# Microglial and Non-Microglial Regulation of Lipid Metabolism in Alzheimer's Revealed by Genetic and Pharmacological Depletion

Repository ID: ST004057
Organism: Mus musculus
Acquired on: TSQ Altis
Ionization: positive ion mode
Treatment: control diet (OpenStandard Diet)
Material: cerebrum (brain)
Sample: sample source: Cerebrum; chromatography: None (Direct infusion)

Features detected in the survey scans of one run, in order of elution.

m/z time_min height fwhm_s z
934.5 5.49 1.6e5 12 -
672.1 5.49 1.5e5 6 -
665.1 5.49 1.4e5 9 -
898.0 5.50 1.9e5 6 -
608.7 5.50 7.5e4 5 -
949.1 5.52 1.7e5 6 -
852.1 5.52 1.6e5 14 -
628.8 5.53 1.3e5 11 -
609.0 5.56 1.3e5 8 -
608.0 5.56 9.9e4 12 -
882.1 5.57 1.9e5 16 -
946.1 5.57 1.7e5 6 -
711.9 5.58 1.9e5 10 -
703.0 5.60 1.9e5 3 -
916.5 5.60 1.6e5 5 -
651.0 5.61 2.0e5 5 -
611.1 5.64 1.8e5 10 -
886.1 5.64 1.7e5 6 -
666.0 5.64 1.5e5 10 -
726.9 5.65 1.6e5 3 -
628.0 5.65 1.3e5 4 -
959.2 5.68 1.9e5 14 -
706.3 5.69 1.9e5 16 -
705.7 5.69 1.7e5 9 -
668.1 5.70 1.8e5 16 -
721.1 5.74 1.7e5 10 -
728.3 5.76 2.0e5 6 -
612.8 5.76 1.6e5 8 -
649.9 5.76 1.4e5 14 -
873.1 5.78 2.0e5 10 -
665.1 5.81 1.8e5 4 -
713.1 5.81 1.4e5 13 -
933.2 5.82 2.0e5 10 -
665.8 5.82 1.8e5 12 -
641.1 5.84 1.7e5 15 -
986.5 5.85 1.7e5 7 -
922.4 5.88 2.0e5 13 -
962.4 5.88 2.0e5 5 -
663.9 5.89 1.8e5 6 -
980.1 5.91 2.1e5 6 -
985.2 5.91 2.0e5 6 -
650.9 5.92 1.6e5 9 -
638.8 5.93 1.9e5 17 -
666.4 5.93 1.8e5 14 -
620.9 5.95 1.9e5 18 -
668.5 5.95 1.8e5 11 -
662.9 5.96 2.0e5 9 -
903.2 5.96 1.8e5 4 -
974.0 6.03 1.7e5 6 -
626.0 6.04 1.8e5 25 -
622.1 6.04 1.6e5 3 -
977.4 6.05 2.0e5 17 1
878.2 6.05 1.7e5 8 -
656.3 6.05 1.6e5 10 -
893.9 6.07 2.0e5 15 -
706.3 6.07 1.9e5 3 -
640.4 6.07 1.7e5 47 -
665.0 6.09 1.5e5 17 -
606.3 6.09 1.3e5 10 -
686.7 6.12 1.6e5 8 -
882.1 6.13 1.9e5 8 -
992.9 6.17 2.0e5 35 -
911.1 6.17 2.0e5 6 -
969.3 6.19 2.0e5 10 -
654.9 6.19 1.7e5 15 -
665.9 6.19 1.6e5 9 -
892.2 6.20 2.0e5 22 -
663.0 6.20 1.8e5 14 -
937.4 6.21 2.0e5 7 -
957.2 6.23 2.0e5 28 -
689.8 6.23 2.0e5 10 -
612.7 6.24 1.8e5 10 -
705.1 6.25 2.0e5 18 -
862.1 6.27 2.0e5 6 -
628.6 6.27 1.9e5 16 -
650.3 6.27 1.8e5 14 -
909.9 6.28 2.0e5 9 -
861.1 6.29 2.0e5 10 -
867.0 6.31 2.0e5 10 -
607.8 6.31 1.9e5 10 -
889.0 6.33 1.9e5 6 -
606.1 6.35 1.8e5 7 -
974.1 6.35 1.6e5 10 -
882.2 6.36 1.9e5 5 -
964.7 6.36 1.9e5 13 -
864.2 6.36 1.8e5 8 -
904.9 6.37 1.9e5 10 -
655.9 6.37 1.6e5 10 -
947.3 6.37 1.5e5 10 -
667.8 6.37 1.5e5 6 -
642.1 6.37 1.2e5 6 -
642.5 6.39 1.8e5 6 -
948.1 6.41 1.9e5 12 -
726.3 6.41 1.5e5 8 -
986.4 6.43 1.8e5 10 -
926.1 6.44 2.0e5 3 -
686.4 6.44 1.9e5 14 -
958.1 6.45 2.0e5 11 -
607.5 6.45 1.7e5 48 -
729.3 6.47 2.0e5 6 -
903.0 6.47 1.7e5 6 -
656.8 6.47 1.4e5 11 -
844.0 6.48 2.0e5 5 -
640.0 6.49 1.8e5 5 -
909.0 6.55 2.0e5 10 -
622.2 6.55 2.0e5 15 -
867.1 6.55 1.5e5 10 -
983.2 6.59 1.7e5 14 -
652.1 6.60 1.9e5 7 -
612.0 6.60 1.5e5 6 -
638.6 6.63 2.0e5 14 -
963.1 6.64 2.0e5 12 -
641.6 6.64 1.7e5 6 -
905.4 6.65 1.9e5 14 -
866.1 6.65 1.8e5 9 -
637.1 6.67 2.0e5 15 -
672.2 6.67 1.8e5 17 -
644.4 6.67 1.5e5 5 -
926.4 6.68 2.0e5 13 -
859.1 6.69 2.0e5 8 -
878.1 6.69 1.7e5 9 -
883.5 6.71 2.0e5 11 -
648.0 6.72 1.8e5 4 -
714.1 6.72 1.8e5 6 -
650.0 6.72 1.7e5 6 -
635.8 6.72 1.6e5 7 -
929.1 6.73 1.7e5 5 -
901.3 6.75 1.9e5 6 -
986.3 6.75 1.9e5 6 -
922.9 6.76 2.0e5 8 -
622.5 6.76 1.8e5 46 -
974.5 6.76 1.6e5 8 -
608.3 6.77 1.3e5 18 -
706.3 6.81 1.6e5 6 -
622.1 6.83 1.4e5 6 -
685.6 6.84 2.0e5 9 -
691.0 6.85 1.8e5 6 -
678.1 6.85 1.5e5 13 -
618.1 6.85 1.5e5 5 -
656.6 6.87 1.8e5 34 -
606.2 6.88 1.3e5 6 -
667.8 6.92 1.8e5 7 -
641.0 6.93 1.4e5 6 -
